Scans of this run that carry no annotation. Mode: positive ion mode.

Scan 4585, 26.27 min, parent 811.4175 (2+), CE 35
```text
1223.390 <3>
1222.522 <7>
1221.556 <9>
1166.559 <5>
1165.474 <13>
1164.516 <21>
1067.452 <2>
1066.452 <8>
1065.437 <8>
995.376 <3>
994.413 <4>
794.074 <6>
793.117 <8>
788.440 <14>
787.755 <5>
737.462 <16>
736.578 <100>
728.106 <8>
723.496 <6>
722.589 <16>
681.407 <3>
680.438 <47>
679.728 <34>
671.716 <2>
666.974 <5>
666.069 <22>
538.018 <2>
308.312 <3>
```

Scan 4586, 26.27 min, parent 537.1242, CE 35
```text
361.061 <100>
```

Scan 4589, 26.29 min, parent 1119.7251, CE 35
```text
1101.049 <26>
1083.661 <50>
1055.608 <24>
957.271 <46>
898.396 <100>
702.448 <46>
643.127 <54>
617.248 <26>
583.223 <76>
```

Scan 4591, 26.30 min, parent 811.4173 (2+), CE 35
```text
1223.518 <3>
1222.462 <11>
1221.481 <16>
1166.497 <5>
1165.505 <22>
1164.523 <30>
1067.450 <3>
1066.396 <9>
1065.399 <12>
995.453 <4>
994.454 <5>
793.528 <15>
792.690 <5>
788.921 <3>
788.099 <23>
737.942 <3>
736.965 <87>
736.307 <80>
728.423 <4>
727.672 <10>
723.547 <5>
722.645 <30>
681.552 <4>
680.864 <16>
680.009 <100>
666.477 <20>
665.738 <13>
308.133 <4>
```

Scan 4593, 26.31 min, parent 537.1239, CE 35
```text
361.069 <100>
```

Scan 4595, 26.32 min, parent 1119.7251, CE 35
```text
1101.145 <27>
924.343 <20>
913.186 <100>
852.624 <39>
765.021 <61>
649.697 <19>
608.384 <35>
561.520 <63>
554.499 <11>
```

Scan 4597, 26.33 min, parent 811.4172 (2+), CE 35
```text
1222.489 <12>
1221.456 <17>
1166.530 <9>
1165.396 <21>
1164.471 <29>
1066.448 <11>
1065.414 <13>
995.431 <4>
994.399 <8>
793.900 <6>
793.196 <15>
788.803 <7>
787.990 <20>
780.299 <4>
737.987 <3>
736.940 <100>
736.259 <75>
728.162 <10>
727.281 <3>
723.495 <5>
722.664 <30>
680.466 <55>
679.795 <59>
671.180 <4>
666.960 <5>
666.093 <30>
538.384 <4>
308.275 <4>
```

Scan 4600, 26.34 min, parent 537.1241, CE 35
```text
361.070 <100>
347.233 <2>
```

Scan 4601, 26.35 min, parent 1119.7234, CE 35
```text
1101.405 <62>
1027.558 <100>
921.422 <24>
788.373 <25>
617.338 <16>
616.116 <29>
547.287 <15>
```

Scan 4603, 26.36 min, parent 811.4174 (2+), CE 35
```text
1223.517 <6>
1222.525 <17>
1221.545 <20>
1166.627 <6>
1165.514 <32>
1164.435 <42>
1066.385 <10>
1065.397 <18>
995.337 <5>
994.379 <9>
794.067 <6>
793.090 <18>
788.908 <6>
788.075 <35>
780.153 <4>
737.500 <23>
736.894 <97>
736.272 <100>
728.499 <5>
727.677 <10>
723.482 <8>
722.617 <33>
680.474 <76>
679.811 <74>
666.555 <25>
665.864 <27>
538.257 <4>
308.215 <6>
```

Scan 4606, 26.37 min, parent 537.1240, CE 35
```text
361.139 <100>
347.057 <10>
```

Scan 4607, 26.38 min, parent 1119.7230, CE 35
```text
1101.374 <23>
1075.385 <21>
1069.135 <19>
1052.689 <100>
700.661 <14>
616.406 <49>
```

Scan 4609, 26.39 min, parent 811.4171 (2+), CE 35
```text
1223.530 <3>
1222.476 <8>
1221.466 <8>
1166.498 <4>
1165.459 <14>
1164.472 <20>
1066.464 <5>
1065.398 <8>
995.479 <3>
994.430 <4>
793.799 <2>
793.137 <7>
788.911 <4>
788.171 <13>
737.383 <20>
736.550 <100>
728.581 <2>
727.679 <5>
722.946 <11>
722.329 <8>
681.576 <3>
680.876 <8>
680.063 <64>
666.491 <15>
665.797 <10>
538.204 <2>
439.202 <2>
308.139 <3>
```

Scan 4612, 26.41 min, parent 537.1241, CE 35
```text
361.098 <100>
347.075 <28>
```

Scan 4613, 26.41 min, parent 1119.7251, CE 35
```text
1101.566 <49>
1075.249 <89>
1031.823 <100>
938.241 <61>
898.425 <37>
669.766 <46>
```

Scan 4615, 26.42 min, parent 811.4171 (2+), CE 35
```text
1223.481 <3>
1222.432 <8>
1221.459 <10>
1166.377 <5>
1165.430 <15>
1164.442 <20>
1066.422 <6>
1065.371 <7>
995.326 <3>
994.397 <6>
794.032 <5>
793.227 <7>
788.619 <12>
787.746 <9>
737.426 <20>
736.590 <100>
728.394 <4>
727.655 <7>
723.623 <3>
722.682 <18>
681.549 <3>
680.465 <39>
679.807 <34>
671.160 <3>
666.927 <5>
666.101 <22>
658.049 <2>
308.163 <3>
```

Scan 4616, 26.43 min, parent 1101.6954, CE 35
```text
1083.514 <31>
1043.356 <16>
988.462 <6>
970.402 <6>
892.290 <7>
891.351 <4>
859.412 <2>
834.184 <2>
833.187 <3>
746.272 <2>
745.323 <2>
730.266 <2>
665.343 <100>
664.701 <7>
647.271 <35>
637.463 <3>
632.285 <4>
619.423 <4>
607.320 <15>
598.350 <3>
536.163 <2>
514.361 <4>
504.294 <6>
486.191 <10>
485.259 <17>
391.229 <3>
372.258 <3>
339.206 <8>
```

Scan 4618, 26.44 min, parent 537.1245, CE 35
```text
361.073 <100>
347.076 <51>
```

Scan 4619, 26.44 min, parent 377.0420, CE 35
```text
308.918 <100>
307.965 <62>
```

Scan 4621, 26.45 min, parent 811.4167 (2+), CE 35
```text
1223.526 <4>
1222.472 <12>
1221.439 <18>
1166.529 <7>
1165.493 <19>
1164.471 <35>
1066.517 <7>
1065.383 <17>
995.381 <5>
994.324 <8>
793.802 <5>
793.038 <14>
788.831 <6>
788.079 <28>
787.470 <3>
736.986 <100>
736.267 <92>
728.327 <3>
727.650 <12>
722.666 <36>
681.409 <4>
680.475 <68>
679.759 <61>
671.480 <3>
667.016 <7>
666.082 <37>
657.336 <5>
308.245 <6>
```

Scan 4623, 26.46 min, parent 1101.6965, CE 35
```text
1083.597 <25>
1073.542 <2>
1043.360 <16>
988.329 <6>
970.346 <2>
892.261 <5>
891.323 <4>
874.416 <1>
859.293 <2>
834.385 <2>
745.240 <3>
712.284 <2>
665.313 <100>
647.149 <23>
637.349 <3>
632.346 <3>
619.314 <2>
607.167 <10>
598.348 <2>
536.258 <1>
535.607 <2>
514.211 <1>
504.139 <4>
486.254 <12>
485.253 <16>
391.196 <4>
372.176 <2>
338.971 <7>
```

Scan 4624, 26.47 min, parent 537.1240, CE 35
```text
361.075 <100>
347.116 <52>
```

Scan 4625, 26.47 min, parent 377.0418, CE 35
```text
308.960 <100>
307.960 <47>
```

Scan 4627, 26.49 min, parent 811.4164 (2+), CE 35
```text
1223.457 <4>
1222.563 <12>
1221.485 <8>
1166.540 <4>
1165.517 <18>
1164.483 <17>
1067.445 <2>
1066.407 <9>
1065.396 <8>
995.450 <3>
994.307 <5>
794.056 <4>
793.186 <6>
788.878 <4>
788.205 <14>
737.465 <23>
736.629 <100>
727.715 <6>
723.543 <9>
722.669 <19>
681.420 <4>
680.435 <53>
679.759 <32>
671.619 <2>
666.987 <5>
666.124 <22>
456.099 <2>
308.270 <2>
```

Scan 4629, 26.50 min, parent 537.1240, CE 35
```text
361.092 <100>
347.243 <29>
346.642 <3>
```

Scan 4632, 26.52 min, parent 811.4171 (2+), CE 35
```text
1223.566 <2>
1222.516 <9>
1221.488 <9>
1166.438 <4>
1165.458 <12>
1164.455 <17>
1066.418 <6>
1065.420 <9>
995.415 <3>
994.373 <5>
793.924 <4>
793.065 <6>
788.578 <10>
787.827 <9>
737.434 <16>
736.570 <100>
728.370 <2>
727.602 <6>
723.588 <4>
722.598 <17>
681.398 <2>
680.482 <39>
679.801 <37>
671.643 <3>
666.862 <5>
666.086 <21>
538.234 <2>
308.213 <3>
```

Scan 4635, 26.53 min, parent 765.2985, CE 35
```text
747.930 <1>
747.068 <11>
733.169 <100>
729.258 <11>
728.639 <1>
715.227 <21>
705.116 <8>
697.207 <12>
689.230 <8>
679.320 <2>
673.133 <7>
671.205 <3>
647.307 <2>
629.233 <3>
608.176 <60>
594.096 <8>
593.377 <1>
576.159 <61>
564.122 <2>
550.144 <31>
532.220 <7>
506.279 <2>
445.289 <2>
401.214 <8>
385.060 <1>
357.260 <2>
337.232 <2>
315.273 <3>
```

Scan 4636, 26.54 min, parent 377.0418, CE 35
```text
309.088 <100>
307.987 <88>
```

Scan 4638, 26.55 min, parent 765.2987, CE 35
```text
747.162 <8>
733.136 <100>
729.140 <9>
715.138 <21>
705.132 <9>
697.256 <11>
689.183 <8>
679.124 <1>
673.255 <8>
671.126 <2>
647.148 <2>
628.977 <1>
608.104 <59>
594.108 <6>
593.459 <2>
576.227 <60>
550.227 <32>
532.243 <6>
506.287 <3>
490.316 <1>
464.065 <1>
445.080 <2>
411.210 <1>
401.093 <8>
385.111 <1>
339.156 <1>
337.226 <3>
315.222 <2>
```

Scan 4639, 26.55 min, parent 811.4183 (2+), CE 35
```text
1222.497 <8>
1221.485 <13>
1166.633 <3>
1165.525 <13>
1164.536 <20>
1066.424 <5>
1065.372 <8>
995.443 <2>
994.396 <4>
794.016 <3>
793.048 <7>
788.567 <9>
787.902 <9>
737.460 <15>
736.560 <100>
728.500 <4>
727.632 <5>
723.413 <4>
722.599 <15>
680.991 <10>
680.029 <64>
671.046 <2>
666.923 <4>
666.056 <21>
611.705 <2>
538.337 <2>
439.221 <2>
308.229 <3>
```

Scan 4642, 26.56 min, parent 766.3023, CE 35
```text
748.105 <8>
734.131 <100>
730.137 <13>
716.073 <25>
706.287 <5>
698.232 <10>
690.217 <8>
679.899 <2>
674.273 <6>
672.199 <2>
654.126 <2>
648.289 <2>
630.304 <1>
609.117 <49>
608.093 <12>
595.073 <4>
594.332 <2>
577.137 <47>
576.151 <14>
551.167 <21>
550.245 <7>
533.206 <4>
507.230 <2>
446.048 <2>
402.209 <4>
401.147 <4>
338.236 <2>
337.233 <2>
```

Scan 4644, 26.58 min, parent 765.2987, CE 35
```text
747.083 <9>
733.171 <100>
729.210 <12>
715.137 <19>
705.110 <7>
697.173 <12>
689.182 <8>
679.113 <2>
673.261 <7>
671.136 <2>
647.144 <2>
629.221 <2>
608.085 <56>
593.947 <7>
576.092 <66>
564.119 <2>
550.123 <28>
532.234 <5>
506.213 <3>
490.250 <2>
488.223 <1>
472.122 <1>
401.137 <7>
385.203 <2>
357.165 <1>
339.236 <1>
337.071 <3>
315.078 <3>
```

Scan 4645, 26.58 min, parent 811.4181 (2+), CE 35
```text
1223.513 <3>
1222.390 <8>
1221.444 <8>
1166.596 <6>
1165.512 <17>
1164.503 <19>
1066.429 <7>
1065.406 <8>
995.509 <3>
994.344 <4>
793.579 <8>
792.774 <5>
788.833 <3>
788.163 <13>
737.464 <18>
736.578 <100>
728.458 <2>
727.644 <6>
723.051 <14>
722.296 <8>
714.208 <2>
680.972 <13>
680.066 <68>
671.245 <2>
666.938 <4>
666.110 <26>
538.316 <2>
308.202 <4>
```

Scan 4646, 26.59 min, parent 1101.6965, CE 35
```text
1083.589 <27>
1073.545 <5>
1055.440 <1>
1043.377 <17>
988.429 <4>
970.336 <4>
892.427 <5>
891.383 <5>
875.395 <2>
874.379 <1>
873.696 <2>
834.164 <3>
745.322 <5>
712.314 <1>
665.193 <100>
647.327 <38>
632.263 <3>
619.413 <2>
607.293 <11>
598.352 <1>
536.206 <5>
514.307 <3>
504.271 <5>
486.269 <7>
485.234 <19>
391.240 <3>
372.206 <2>
339.236 <5>
```

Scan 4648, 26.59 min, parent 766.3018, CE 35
```text
748.190 <8>
734.108 <100>
730.179 <12>
716.233 <15>
715.608 <5>
706.244 <9>
698.297 <10>
690.349 <5>
689.581 <3>
680.212 <3>
674.164 <5>
671.987 <3>
648.163 <2>
609.170 <50>
608.159 <16>
595.101 <4>
593.937 <2>
577.269 <47>
576.355 <20>
551.128 <19>
550.258 <9>
533.194 <4>
532.091 <2>
446.087 <2>
402.050 <3>
401.068 <4>
338.200 <2>
337.188 <2>
```

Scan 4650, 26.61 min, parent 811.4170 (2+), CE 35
```text
1223.454 <3>
1222.465 <7>
1221.474 <7>
1166.426 <4>
1165.486 <13>
1164.489 <20>
1136.515 <2>
1067.547 <2>
1066.393 <5>
1065.375 <10>
995.581 <2>
994.457 <4>
793.544 <8>
788.100 <14>
780.246 <2>
737.425 <15>
736.568 <100>
728.539 <3>
727.674 <7>
723.012 <14>
722.335 <8>
680.882 <11>
680.044 <71>
671.133 <2>
666.794 <4>
666.048 <23>
538.392 <2>
308.243 <5>
```

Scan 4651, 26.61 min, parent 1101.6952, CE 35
```text
1083.489 <25>
1043.433 <14>
1015.408 <1>
988.396 <4>
970.395 <6>
892.344 <6>
891.280 <4>
874.952 <2>
873.523 <2>
834.269 <2>
833.389 <3>
745.411 <2>
665.179 <100>
647.326 <31>
632.342 <3>
619.282 <2>
607.343 <12>
598.340 <4>
579.182 <1>
536.273 <3>
514.317 <2>
504.120 <6>
486.303 <6>
485.224 <15>
391.174 <5>
372.193 <4>
357.351 <2>
339.250 <5>
```

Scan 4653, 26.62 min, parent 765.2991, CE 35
```text
747.144 <10>
733.228 <100>
729.098 <13>
720.981 <2>
715.090 <21>
705.143 <9>
697.141 <9>
689.220 <10>
679.144 <2>
673.233 <5>
671.234 <3>
647.244 <3>
608.095 <58>
594.058 <7>
593.417 <2>
576.216 <58>
564.142 <2>
550.250 <32>
548.024 <2>
532.117 <4>
522.201 <2>
506.295 <2>
490.214 <2>
464.246 <2>
445.164 <2>
401.218 <6>
385.120 <2>
337.064 <3>
```

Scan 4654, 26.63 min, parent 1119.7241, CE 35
```text
1070.355 <70>
1069.260 <36>
1047.929 <9>
1047.210 <100>
1009.129 <18>
581.368 <13>
```

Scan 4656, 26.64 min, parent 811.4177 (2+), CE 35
```text
1223.502 <2>
1222.483 <8>
1221.478 <11>
1166.538 <4>
1165.511 <13>
1164.437 <21>
1066.475 <6>
1065.411 <10>
995.396 <3>
994.388 <5>
794.067 <5>
793.176 <9>
788.971 <4>
788.101 <16>
737.445 <15>
736.564 <100>
728.462 <3>
727.615 <7>
723.043 <13>
722.318 <9>
680.939 <11>
680.058 <71>
671.456 <4>
666.466 <14>
665.793 <15>
538.225 <2>
456.158 <2>
308.297 <3>
```

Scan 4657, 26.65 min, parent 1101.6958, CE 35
```text
1083.453 <28>
1043.446 <15>
988.313 <4>
970.387 <3>
892.276 <5>
891.359 <5>
874.223 <2>
834.045 <2>
745.197 <2>
712.477 <2>
665.276 <100>
647.421 <23>
646.791 <5>
637.409 <2>
632.222 <2>
619.304 <2>
607.352 <10>
598.304 <5>
536.285 <2>
535.153 <2>
514.138 <2>
504.303 <5>
486.210 <8>
485.222 <12>
391.218 <4>
372.159 <3>
357.231 <4>
339.105 <8>
```

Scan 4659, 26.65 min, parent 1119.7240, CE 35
```text
1075.531 <21>
1028.933 <63>
924.282 <8>
891.715 <27>
890.074 <100>
832.591 <9>
795.449 <10>
760.607 <28>
624.824 <27>
```

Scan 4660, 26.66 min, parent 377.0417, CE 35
```text
309.002 <100>
307.984 <39>
```

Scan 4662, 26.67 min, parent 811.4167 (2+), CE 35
```text
1222.500 <10>
1221.470 <9>
1166.482 <5>
1165.493 <17>
1164.466 <17>
1067.366 <3>
1066.418 <8>
1065.398 <10>
995.458 <3>
994.340 <4>
793.877 <4>
793.128 <7>
788.999 <3>
788.172 <12>
737.950 <5>
737.339 <13>
736.614 <100>
728.225 <4>
727.565 <4>
723.424 <4>
722.608 <21>
681.581 <3>
680.464 <53>
679.754 <29>
666.916 <6>
666.093 <20>
657.594 <3>
533.486 <3>
```

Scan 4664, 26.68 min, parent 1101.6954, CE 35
```text
1083.608 <18>
1082.985 <2>
1043.353 <15>
988.379 <5>
970.269 <4>
892.414 <4>
891.345 <6>
874.637 <2>
859.279 <2>
834.249 <2>
833.369 <1>
665.240 <100>
647.256 <25>
637.300 <3>
632.330 <4>
619.430 <1>
607.301 <13>
598.379 <3>
536.115 <3>
514.191 <2>
504.208 <4>
486.326 <8>
485.348 <18>
391.223 <2>
372.219 <2>
367.145 <1>
357.181 <2>
339.184 <6>
```

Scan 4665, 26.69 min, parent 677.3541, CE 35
```text
659.062 <13>
645.106 <3>
641.022 <2>
615.137 <7>
555.877 <2>
520.185 <1>
429.331 <69>
411.250 <100>
393.309 <10>
383.312 <3>
375.268 <6>
315.033 <1>
305.104 <1>
285.213 <16>
283.188 <1>
267.248 <2>
```

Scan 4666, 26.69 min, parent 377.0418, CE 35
```text
308.973 <95>
307.977 <100>
```

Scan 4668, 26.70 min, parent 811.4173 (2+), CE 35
```text
1223.481 <4>
1222.471 <12>
1221.505 <16>
1166.563 <7>
1165.426 <20>
1164.409 <29>
1066.375 <8>
1065.381 <13>
995.388 <3>
994.376 <8>
793.992 <6>
793.170 <11>
788.956 <6>
788.107 <24>
780.200 <4>
736.996 <92>
736.350 <82>
728.354 <5>
727.569 <7>
723.583 <5>
722.638 <28>
681.511 <4>
680.855 <12>
680.036 <100>
671.323 <7>
666.916 <4>
666.032 <32>
308.286 <5>
```

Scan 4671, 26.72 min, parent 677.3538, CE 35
```text
659.934 <1>
659.035 <11>
645.157 <2>
641.110 <2>
633.366 <1>
629.176 <1>
627.368 <2>
615.179 <5>
597.204 <2>
546.305 <2>
465.404 <2>
462.083 <2>
429.240 <56>
411.331 <100>
393.159 <12>
375.305 <3>
365.301 <1>
357.229 <1>
356.094 <1>
289.343 <1>
286.320 <1>
285.224 <17>
269.000 <3>
267.256 <2>
233.238 <2>
210.928 <2>
```

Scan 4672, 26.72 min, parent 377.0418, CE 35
```text
309.015 <100>
308.013 <51>
```

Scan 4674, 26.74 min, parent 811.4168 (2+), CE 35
```text
1223.464 <4>
1222.492 <8>
1221.482 <11>
1166.484 <5>
1165.494 <14>
1164.441 <22>
1066.381 <7>
1065.395 <8>
995.417 <3>
994.335 <5>
794.086 <4>
793.153 <9>
788.959 <3>
788.059 <15>
780.347 <2>
737.426 <15>
736.555 <100>
727.889 <6>
723.379 <3>
722.608 <19>
681.531 <2>
680.465 <43>
679.726 <39>
671.107 <2>
666.985 <3>
666.048 <23>
538.299 <2>
308.245 <4>
```

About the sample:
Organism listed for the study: Spinacia oleracea
MS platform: LTQ-FT (Thermo Fisher Scientific)
Sample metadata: tissue: leaf; organism: Spinacia oleracea; cultivar: Wasesaradaakari; treatment: no film
